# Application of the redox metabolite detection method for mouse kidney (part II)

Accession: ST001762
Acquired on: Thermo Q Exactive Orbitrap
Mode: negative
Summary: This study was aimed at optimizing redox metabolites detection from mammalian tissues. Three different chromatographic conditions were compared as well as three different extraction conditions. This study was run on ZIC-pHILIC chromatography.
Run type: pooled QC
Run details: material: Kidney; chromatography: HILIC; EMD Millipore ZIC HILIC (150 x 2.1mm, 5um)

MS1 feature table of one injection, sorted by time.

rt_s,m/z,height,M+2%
528,144.111,1.5e5,-
528,74.994,1.3e5,-
528,145.123,8.6e4,-
528,276.992,6.9e4,-
528,229.988,6.5e4,-
528,250.152,6.4e4,-
528,263.071,5.7e4,-
528,288.918,5.4e4,-
529,321.047,1.3e5,-
530,371.083,2.7e5,-
530,341.073,1.9e5,-
530,310.125,1.5e5,-
530,152.044,1.5e5,-
530,362.078,1.4e5,-
530,529.085,6.5e4,-
530,526.089,6.3e4,-
530,342.132,6.2e4,-
530,224.065,5.4e4,-
530,340.061,5.0e4,-
530,225.149,4.8e4,-
531,227.992,1.7e5,-
531,332.057,1.2e5,-
531,223.028,1.1e5,-
531,239.059,1.1e5,-
531,235.121,1.1e5,-
531,282.252,9.2e4,-
531,324.057,6.7e4,-
531,220.147,6.7e4,-
531,371.024,6.6e4,-
531,327.034,6.4e4,-
532,339.057,3.1e5,-
532,333.068,1.9e5,-
532,328.077,1.8e5,-
532,278.002,1.5e5,-
532,372.031,1.3e5,-
532,382.063,9.7e4,-
532,520.035,9.6e4,-
532,311.062,8.6e4,-
532,386.122,7.3e4,-
532,356.977,7.1e4,-
